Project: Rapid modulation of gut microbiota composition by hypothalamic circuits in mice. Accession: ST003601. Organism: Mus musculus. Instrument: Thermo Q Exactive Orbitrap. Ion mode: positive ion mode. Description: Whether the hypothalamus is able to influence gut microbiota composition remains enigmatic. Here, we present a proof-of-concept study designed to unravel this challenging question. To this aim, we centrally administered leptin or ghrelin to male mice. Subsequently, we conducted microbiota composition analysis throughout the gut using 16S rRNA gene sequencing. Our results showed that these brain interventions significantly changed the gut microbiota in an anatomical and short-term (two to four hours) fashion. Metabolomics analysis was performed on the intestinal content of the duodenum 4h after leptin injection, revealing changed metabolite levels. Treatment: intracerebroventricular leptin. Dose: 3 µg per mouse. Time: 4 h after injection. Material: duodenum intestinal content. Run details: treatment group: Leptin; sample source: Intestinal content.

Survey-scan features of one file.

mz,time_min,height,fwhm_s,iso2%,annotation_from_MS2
233.1493,7.86,2.3e6,13,-,C10H21N2O4+
314.2069,7.91,2.9e6,13,-,
160.1388,7.91,2.7e6,16,-,
196.0968,7.91,2.2e6,13,-,Tyrosine methyl ester; C10H13NO3 [M+H]+
207.1127,7.96,1.9e7,13,-,C11H15N2O2+
81.0448,7.96,1.7e7,20,1,C4H5N2+
114.0914,7.96,1.1e7,16,-,C6H12NO+
265.1544,7.96,2.7e6,10,-,Valylphenylalanine; C14H20N2O3 [M+H]+
132.1019,7.96,2.7e6,59,-,
328.2226,7.96,2.5e6,23,-,
316.1751,7.96,2.1e6,13,-,CAR 8:2;O2; C15H25NO6 [M+H]+
102.0913,8.02,1.9e6,95,-,
83.0604,8.07,1.4e8,30,-,
808.5839,8.07,1.9e7,10,-,
834.5997,8.07,1.2e7,10,24,PC 40:6; C48H84NO8P [M+H]+
766.5739,8.07,4.0e6,13,-,PC O-36:5; C44H80NO7P [M+H]+
830.5688,8.07,3.3e6,10,-,
810.6003,8.13,2.9e7,13,14,PC 38:4; C46H84NO8P [M+H]+
806.5688,8.13,1.4e7,13,-,PC 38:6; C46H80NO8P [M+H]+
384.1145,8.13,2.2e6,13,-,C14H18N5O8+
782.5696,8.18,1.2e8,13,25,
780.5534,8.18,3.9e6,13,-,PC 36:5; C44H78NO8P [M+H]+
756.5533,8.24,3.4e6,10,-,PC 34:3; C42H78NO8P [M+H]+
302.2071,8.24,3.0e6,13,-,
166.0862,8.30,1.7e8,13,-,
120.0807,8.30,2.7e7,13,-,C8H10N+
758.5693,8.35,1.0e8,20,16,PC 34:2; C42H80NO8P [M+H]+
786.6004,8.35,5.1e7,20,16,PC 36:2; C44H84NO8P [M+H]+
176.1134,8.35,1.6e7,13,-,
84.2843,8.35,5.6e6,13,-,
129.1046,8.35,2.1e6,13,-,
734.5683,8.41,2.6e6,13,-,
81.0448,8.46,1.2e7,26,-,
105.1040,8.46,6.1e6,10,-,
104.1349,8.46,4.2e6,13,-,
104.0780,8.46,4.2e6,13,-,
104.1069,8.51,1.9e9,16,-,C5H14NO [M]+
207.2068,8.51,3.1e7,13,-,
60.0810,8.51,4.2e6,13,-,
132.1018,8.56,1.1e9,13,-,
105.1102,8.56,1.0e8,13,-,
86.0964,8.56,2.9e7,13,-,
104.1108,8.56,1.0e7,16,-,
104.1028,8.56,1.0e7,16,-,
104.1016,8.56,4.9e6,13,-,
104.1351,8.56,4.9e6,13,-,
134.1060,8.56,3.9e6,9,-,
133.0989,8.56,3.9e6,9,-,
104.1136,8.56,3.4e6,16,-,
104.0779,8.56,3.3e6,16,-,
104.1119,8.56,3.2e6,19,-,
90.0913,8.56,2.6e6,19,-,
104.1124,8.56,2.1e6,22,-,
151.0613,8.56,2.1e6,42,-,C6H7N4O+
204.1229,8.62,9.0e7,13,-,Acetylcarnitine; C9H17NO4 [M+H]+
114.0662,8.62,7.3e7,13,-,C4H8N3O+
123.0552,8.62,2.2e6,22,-,
159.1126,8.62,2.0e6,13,-,
288.1916,8.62,1.8e6,16,-,
121.0648,8.67,1.9e8,10,-,C8H9O+
81.0447,8.67,1.8e7,25,-,
84.0637,8.67,4.7e6,39,-,
160.1331,8.67,2.9e6,22,-,C8H18NO2+
144.0807,8.67,1.8e6,19,-,
203.1389,8.72,1.3e7,13,-,
229.1544,8.72,6.3e6,13,-,
237.0867,8.72,4.0e6,10,-,Formylkynurenine; C11H12N2O4 [M+H]+
389.2389,8.72,2.4e6,10,-,
403.2545,8.72,2.3e6,13,-,C18H35N4O6+
703.5746,8.78,9.3e7,13,-,
139.1190,8.78,8.5e7,13,-,
133.1052,8.78,3.9e7,19,-,
262.1645,8.78,6.5e6,13,-,CAR 5:0;O; C12H23NO5 [M+H]+
689.5584,8.78,6.4e6,10,9,
78.1738,8.78,5.1e6,10,-,
138.1156,8.78,3.9e6,10,-,
132.0978,8.78,3.8e6,16,-,
132.1073,8.78,3.7e6,22,-,
161.0919,8.78,3.1e6,13,-,
92.1102,8.78,2.5e6,13,-,
701.5585,8.78,1.9e6,13,-,SM 34:2;O2; C39H77N2O6P [M+H]+
83.0604,8.83,1.0e8,29,-,
146.1175,8.83,6.0e7,16,-,C7H16NO2+
568.3393,8.83,2.5e6,10,-,LPC 22:6; C30H50NO7P [M+H]+
205.0971,8.89,1.2e8,13,-,Tryptophan; C11H12N2O2 [M+H]+
188.0706,8.89,2.9e7,13,-,
416.2498,8.89,6.8e6,10,-,
123.0552,8.89,2.8e6,23,-,
90.0549,8.89,2.4e6,20,-,
146.0600,8.89,1.9e6,16,-,
130.0863,8.94,6.2e7,13,2,
248.1490,8.94,4.9e7,13,-,CAR 4:0;O; C11H21NO5 [M+H]+
520.3396,8.94,3.2e7,10,-,LPC 18:2; C26H50NO7P [M+H]+
81.0448,8.94,1.8e7,20,-,C4H5N2+
152.0566,8.94,2.3e6,10,-,
524.3711,8.99,6.0e7,10,5,
233.1494,8.99,2.3e6,10,-,
522.3557,9.05,1.1e7,16,-,
90.0913,9.05,9.1e6,20,-,
613.2817,9.05,5.8e6,13,-,
